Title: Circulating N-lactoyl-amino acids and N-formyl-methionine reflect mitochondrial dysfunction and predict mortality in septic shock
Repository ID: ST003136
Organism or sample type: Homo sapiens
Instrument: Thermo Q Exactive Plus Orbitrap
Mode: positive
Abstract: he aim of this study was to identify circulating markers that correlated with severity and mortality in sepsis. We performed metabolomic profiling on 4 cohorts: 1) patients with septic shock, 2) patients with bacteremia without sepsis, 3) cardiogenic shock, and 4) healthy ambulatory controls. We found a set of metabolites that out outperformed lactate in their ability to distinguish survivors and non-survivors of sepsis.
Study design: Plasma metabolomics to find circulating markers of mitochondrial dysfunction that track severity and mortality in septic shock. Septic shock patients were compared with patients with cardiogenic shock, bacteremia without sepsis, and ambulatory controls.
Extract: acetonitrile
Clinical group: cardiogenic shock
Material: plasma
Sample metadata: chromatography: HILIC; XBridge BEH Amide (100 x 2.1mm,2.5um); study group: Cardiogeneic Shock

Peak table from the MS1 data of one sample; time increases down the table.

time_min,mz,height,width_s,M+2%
1.54,671.445,1.5e6,7,-
1.54,110.060,1.5e6,6,-
1.54,768.553,1.3e6,7,-
1.54,764.523,1.2e6,6,-
1.54,87.286,1.0e6,7,-
1.54,899.597,8.9e5,7,-
1.54,649.431,8.7e5,6,-
1.54,125.000,6.7e5,10,-
1.54,77.161,6.3e5,5,-
1.54,943.289,6.0e5,6,-
1.54,870.917,5.4e5,8,-
1.54,74.715,4.5e5,5,-
1.54,750.543,3.5e5,6,-
1.54,184.068,3.3e5,6,-
1.54,794.568,3.3e5,5,-
1.56,744.554,1.8e6,6,-
1.56,571.394,1.8e6,5,-
1.56,87.398,1.7e6,7,-
1.56,744.589,1.6e6,9,-
1.56,746.568,1.4e6,7,-
1.56,549.379,1.4e6,6,-
1.56,82.053,1.2e6,5,-
1.56,730.538,1.2e6,6,-
1.56,774.598,1.0e6,9,-
1.56,79.607,9.3e5,5,-
1.56,431.315,7.6e5,5,-
1.56,87.510,7.2e5,8,-
1.56,745.246,7.0e5,7,-
1.56,913.938,7.0e5,8,-
1.56,899.931,6.9e5,6,-
1.56,766.536,5.7e5,5,-
1.56,914.942,5.0e5,6,-
1.56,972.974,3.4e5,7,-
1.58,631.979,1.7e6,6,-
1.58,746.604,1.5e6,10,-
1.58,86.945,1.4e6,5,-
1.58,84.499,1.3e6,6,-
1.58,659.445,1.3e6,6,-
1.58,615.920,1.2e6,6,-
1.58,87.000,1.1e6,3,-
1.58,139.075,1.1e6,5,-
1.58,89.446,9.4e5,5,-
1.58,706.537,8.2e5,7,-
1.58,928.948,6.6e5,9,-
1.58,718.573,6.6e5,7,-
1.58,767.259,6.0e5,7,-
1.58,884.585,5.2e5,8,-
1.58,135.101,4.0e5,13,-
1.60,548.369,1.8e6,6,-
1.60,89.390,1.1e6,5,-
1.60,91.836,9.0e5,5,-
1.60,637.933,8.6e5,9,-
1.60,541.694,7.8e5,6,-
1.60,84.282,7.6e5,8,-
1.60,91.892,7.5e5,5,-
1.60,94.282,6.7e5,5,-
1.60,733.988,5.9e5,5,-
1.60,756.001,5.8e5,6,-
1.60,94.338,5.7e5,5,-
1.60,902.593,4.4e5,5,-
1.60,778.515,4.4e5,6,-
1.60,734.239,3.9e5,8,-
1.62,980.635,1.8e6,5,-
1.62,398.326,1.7e6,5,-
1.62,636.011,1.6e6,3,-
1.62,892.078,1.5e6,5,-
1.62,674.106,1.5e6,3,-
1.62,665.772,1.5e6,3,-
1.62,689.559,1.5e6,5,-
1.62,879.577,1.4e6,5,-
1.62,508.098,1.4e6,3,-
1.62,637.091,1.4e6,3,-
1.62,690.459,1.1e6,5,-
1.62,466.298,1.0e6,3,-
1.62,680.782,9.9e5,3,-
1.62,472.218,9.8e5,5,-
1.62,666.441,9.8e5,3,-
1.62,733.815,9.0e5,5,-
1.62,747.820,8.1e5,5,-
1.62,448.342,7.9e5,3,-
1.62,916.602,7.8e5,5,-
1.62,588.718,7.2e5,3,-
1.62,924.104,6.7e5,5,-
1.62,703.122,6.6e5,5,-
1.62,935.601,5.7e5,5,-
1.62,757.621,5.0e5,6,-
1.62,744.997,4.8e5,6,-
1.62,957.617,4.7e5,7,-
1.62,982.142,4.6e5,5,-
1.64,813.681,7.7e5,7,-
1.64,785.650,6.9e5,7,-
1.64,782.165,5.2e5,7,-
1.64,464.283,4.8e5,9,-
1.64,300.134,2.5e5,31,-
1.66,372.311,8.9e5,6,-
1.66,216.159,5.0e5,13,-
1.66,649.989,4.8e5,5,-
1.66,316.111,3.1e5,6,-
1.68,480.345,9.7e5,5,-
1.68,179.128,3.3e5,12,-
1.68,284.116,2.6e5,17,-
1.68,229.131,2.3e5,5,-
1.70,546.356,1.8e6,6,-
1.70,358.295,1.0e6,5,-
1.70,840.533,5.5e5,7,-
1.70,796.841,4.6e5,7,-
1.70,826.861,2.3e5,7,-
1.71,510.355,1.6e6,5,-
1.71,201.046,1.6e6,20,-
1.71,287.131,1.3e6,5,-
1.71,356.279,1.2e6,4,-
1.71,811.181,4.8e5,7,-
1.71,203.043,4.4e5,5,-
1.71,812.525,3.8e5,4,-
1.71,667.927,3.0e5,7,-
1.71,797.849,2.8e5,6,-
1.71,827.870,2.5e5,6,-
1.71,762.888,1.8e5,6,-
1.73,526.293,1.3e6,6,-
1.73,508.376,1.1e6,5,-
1.73,855.542,5.1e5,7,-
1.73,825.857,4.4e5,8,-
1.73,554.392,3.6e5,5,-
1.73,302.215,3.4e5,6,-
1.73,869.883,3.1e5,8,-
1.73,542.322,2.7e5,6,-
1.73,104.107,2.5e5,6,-
1.73,193.079,2.5e5,8,-
1.75,502.293,1.3e6,6,-
1.75,518.322,1.2e6,7,-
1.75,482.324,9.1e5,7,-
1.75,884.558,3.4e5,11,-
1.75,679.185,3.2e5,9,-
1.75,885.900,2.8e5,6,-
1.75,871.896,2.5e5,5,-
1.75,870.887,1.7e5,5,-
1.75,818.637,1.6e5,7,-
1.75,679.941,1.6e5,6,-
1.77,494.324,1.3e6,7,-
1.77,482.360,7.6e5,6,-
1.77,668.178,2.1e5,9,-
1.77,886.236,2.0e5,5,-
1.77,690.439,1.8e5,7,-
1.77,166.050,1.3e5,8,-
1.79,158.118,1.7e6,13,-
1.79,112.076,1.3e6,8,-
1.79,480.309,4.7e5,7,-
1.79,195.113,3.4e5,12,-
1.79,690.191,3.2e5,10,-
1.79,72.081,2.9e5,31,-
1.79,701.198,2.7e5,8,-
1.79,132.102,2.5e5,11,-
1.79,139.087,2.4e5,17,-
1.79,141.102,2.0e5,11,-
1.79,899.233,2.0e5,6,-
1.79,900.575,1.8e5,8,-
1.81,137.071,1.2e6,20,-
1.81,249.097,1.0e6,11,-
1.81,478.293,6.7e5,6,-
1.81,218.092,4.7e5,10,-
1.81,472.218,4.3e5,7,-
1.81,192.105,4.0e5,8,-
1.81,224.038,3.1e5,7,-
1.81,330.264,2.6e5,8,-
1.81,157.050,2.5e5,12,-
1.81,128.107,2.5e5,8,-
1.81,173.071,2.1e5,20,-
1.81,185.044,1.9e5,12,-
1.81,203.091,1.8e5,8,-
1.81,701.954,1.8e5,7,-
1.81,139.003,1.6e5,6,-
1.81,78.173,1.5e5,6,-
1.81,203.055,1.5e5,5,-
1.81,145.076,1.5e5,5,-
1.81,301.118,1.1e5,6,-
1.81,214.142,1.1e5,8,-
1.81,929.253,1.0e5,6,-
1.83,400.342,1.7e6,6,-
1.83,424.342,1.5e6,6,-
1.83,122.096,1.0e6,8,-
1.83,675.543,9.5e5,7,-
1.83,238.165,9.1e5,8,-
1.83,230.085,8.2e5,8,-
1.83,454.292,5.4e5,6,-
1.83,591.317,4.3e5,18,-
1.83,468.308,3.9e5,8,-
1.83,649.989,3.7e5,7,-
1.83,144.102,3.5e5,12,-
1.83,271.079,3.3e5,11,-
1.83,723.211,2.8e5,6,-
1.83,517.330,2.6e5,8,-
1.83,118.123,2.4e5,31,-
1.83,298.155,2.3e5,10,-
1.83,180.102,2.3e5,19,-
1.83,266.123,2.0e5,15,-
1.83,500.304,2.0e5,18,-
1.83,464.283,2.0e5,21,-
1.83,904.591,1.9e5,5,-
1.83,589.302,1.7e5,16,-
1.83,689.940,1.7e5,11,-
1.83,458.295,1.3e5,12,-
1.83,305.186,1.3e5,12,-
1.83,125.071,1.2e5,18,-
1.83,732.608,1.2e5,6,-
1.83,146.060,1.1e5,6,-
1.85,86.060,6.3e5,10,-
1.85,398.326,6.0e5,7,-
1.85,370.243,4.0e5,13,-
1.85,131.118,3.7e5,8,-
1.85,199.001,2.8e5,49,-
1.85,391.284,2.6e5,43,-
1.85,414.269,2.4e5,16,-
1.85,723.462,2.3e5,17,-
1.85,394.295,2.2e5,6,-
1.85,712.204,2.1e5,14,-
1.85,711.953,1.8e5,10,-
1.85,89.071,1.5e5,6,-
1.85,396.311,1.5e5,5,-
1.85,392.091,1.4e5,5,-
1.85,90.091,1.1e5,10,-
1.87,372.311,4.2e5,8,-
1.89,370.295,1.6e6,11,-
1.89,225.999,1.2e6,14,-
1.89,172.097,7.8e5,13,-
1.89,289.128,4.4e5,11,-
1.89,524.093,3.7e5,11,-
1.89,358.295,3.4e5,19,-
1.89,136.099,3.3e5,8,-
1.89,100.112,1.5e5,86,-
1.89,792.239,1.4e5,8,-
1.89,199.144,1.4e5,10,-
1.89,190.089,1.3e5,10,-
1.89,172.072,1.3e5,11,-
1.89,330.246,1.2e5,5,-
1.91,154.086,8.1e5,13,-
1.91,137.107,2.9e5,16,-
1.91,369.283,1.8e5,19,-
1.93,225.069,1.2e6,14,-
1.93,231.149,9.9e5,16,-
1.93,178.090,7.0e5,11,-
1.93,72.488,4.6e5,7,-
1.93,196.126,3.3e5,12,-
1.93,180.129,3.0e5,8,-
1.95,256.175,1.6e6,11,-
1.95,303.101,1.1e6,13,-
1.95,180.132,4.5e5,12,-
1.95,404.200,3.0e5,10,-
1.95,217.105,1.8e5,11,-
1.95,177.112,1.8e5,11,-
1.95,874.785,1.6e5,23,-
1.95,762.888,1.5e5,7,-
1.97,118.086,1.1e6,12,-
1.97,175.087,7.4e5,19,-
1.97,105.070,4.0e5,17,-
1.97,212.149,3.2e5,10,-
1.97,409.183,3.1e5,16,-
1.97,227.183,2.6e5,19,-
1.97,288.134,2.3e5,16,-
1.97,348.137,2.1e5,17,-
1.97,216.069,2.1e5,12,-
1.97,336.727,1.7e5,19,-
1.97,221.165,1.6e5,8,-
1.97,135.080,1.0e5,10,-
1.99,327.201,1.5e6,13,-
1.99,478.312,1.4e6,17,-
1.99,163.112,1.4e6,17,-
1.99,371.227,8.5e5,13,-
1.99,497.235,6.9e5,16,-
1.99,629.314,6.7e5,19,-
1.99,174.112,5.3e5,13,-
1.99,121.065,4.8e5,16,-
1.99,453.209,4.3e5,16,-
1.99,223.053,3.3e5,17,-
1.99,133.086,3.2e5,14,-
1.99,423.321,3.0e5,13,-
1.99,260.092,2.4e5,13,-
1.99,586.291,2.1e5,19,-
1.99,591.356,2.1e5,10,-
1.99,365.157,1.2e5,12,-
2.01,473.278,1.5e6,17,-
2.01,364.259,1.4e6,11,10
2.01,541.262,7.1e5,17,-
2.01,429.252,6.4e5,15,-
2.01,349.725,5.7e5,20,-
2.01,673.340,4.2e5,21,-
2.01,520.292,2.9e5,17,-
2.01,72.600,2.8e5,8,-
2.01,393.209,2.5e5,17,-
2.01,520.374,2.1e5,10,-
2.01,669.308,2.0e5,20,-
2.01,757.361,1.7e5,21,-
2.01,713.335,1.6e5,7,-
2.01,142.086,1.6e5,12,-
2.03,415.253,6.0e5,16,-
2.03,567.367,4.5e5,16,-
2.03,266.173,2.8e5,20,-
2.03,181.135,2.6e5,17,-
2.03,185.137,2.6e5,8,-
2.03,233.078,2.1e5,12,-
2.03,130.065,1.7e5,26,-
2.03,98.060,1.6e5,30,-
2.03,118.065,1.6e5,13,-
2.03,357.280,1.3e5,10,-
2.03,313.209,1.3e5,11,-
2.05,72.488,1.3e6,8,-
2.05,585.288,6.7e5,18,-
2.05,143.118,5.9e5,11,-
2.05,168.123,4.8e5,10,-
2.05,186.125,3.8e5,12,-
2.05,455.248,3.7e5,18,-
2.05,193.086,2.5e5,17,-
2.05,340.197,2.2e5,11,-
2.05,432.250,1.8e5,11,-
2.05,99.055,1.6e5,68,-
2.07,151.096,1.6e6,11,-
2.07,125.107,1.0e6,12,-
2.07,384.223,9.5e5,14,-
2.07,742.469,8.4e5,20,-
2.07,525.288,7.6e5,15,-
2.07,367.196,6.1e5,13,-
2.07,481.262,5.7e5,17,-
2.07,411.222,5.2e5,14,-
2.07,613.340,5.0e5,19,-
2.07,568.339,5.0e5,25,-
2.07,459.280,3.6e5,18,-
2.07,88.076,3.4e5,94,-
2.07,547.331,2.7e5,16,-
2.07,479.315,2.6e5,18,-
2.07,173.078,2.6e5,11,-
2.07,499.275,2.6e5,17,-
2.07,223.144,2.4e5,10,-
2.07,72.152,2.1e5,17,-
2.07,280.154,1.7e5,19,-
2.07,652.003,1.6e5,11,-
2.07,435.288,1.4e5,12,-
2.07,81.045,1.2e5,20,-
2.09,244.191,1.7e6,20,-
2.09,207.110,1.0e6,11,-
2.09,324.693,1.0e6,20,-
2.09,72.040,8.3e5,11,-
2.09,243.181,8.0e5,12,-
2.09,77.380,7.2e5,14,-
2.09,318.196,6.7e5,19,-
2.09,76.932,6.3e5,20,-
2.09,89.060,5.7e5,17,-
2.09,323.170,4.9e5,11,-
2.09,102.091,4.8e5,83,-
2.09,437.235,4.8e5,16,-
2.09,82.272,3.9e5,15,-
2.09,521.257,3.1e5,17,-
2.09,474.281,3.0e5,16,-
2.09,194.154,2.9e5,17,-
2.09,313.143,2.5e5,119,-
2.09,316.181,2.5e5,14,-
2.09,781.831,2.5e5,19,-
2.09,625.283,2.4e5,19,-
2.09,86.716,2.4e5,13,-
2.09,446.792,2.3e5,23,-
2.09,77.492,2.3e5,19,-
2.09,543.301,2.2e5,17,-
2.09,77.044,2.1e5,14,-
2.09,384.235,2.1e5,19,-
2.09,630.317,2.0e5,15,-
2.09,379.711,2.0e5,15,-
2.09,83.060,2.0e5,90,-
2.09,212.118,1.8e5,21,-
2.09,223.084,1.7e5,10,-
2.09,752.480,1.7e5,23,-
2.09,587.328,1.6e5,15,-
2.09,165.066,1.5e5,11,-
2.09,674.344,1.5e5,18,-
2.11,226.180,1.7e6,20,-
2.11,391.234,1.1e6,20,-
2.11,569.314,6.4e5,19,-
2.11,81.824,4.1e5,11,-
2.11,609.309,4.0e5,20,-
2.11,413.749,2.3e5,19,-
2.11,581.258,1.9e5,13,-
2.11,433.204,1.7e5,10,-
2.11,876.799,1.5e5,23,-
2.11,81.935,1.3e5,15,-
2.11,82.383,1.3e5,13,-
2.13,698.443,1.3e6,20,-
2.13,338.193,5.9e5,10,-
2.13,565.283,3.7e5,18,-
2.13,701.392,3.4e5,18,-
2.13,298.128,3.4e5,24,-
2.13,657.366,3.1e5,15,-
2.13,607.362,3.0e5,15,-
2.13,173.128,3.0e5,12,-
2.13,382.219,2.9e5,13,-
2.13,436.775,2.5e5,7,-
2.15,526.292,5.8e5,30,-
2.15,466.790,4.7e5,23,-
2.15,435.261,4.1e5,20,-
2.15,75.055,3.5e5,11,-
2.15,653.336,3.1e5,19,-
2.15,782.500,2.6e5,15,-
2.15,89.058,2.4e5,23,-
2.15,569.342,2.1e5,21,-
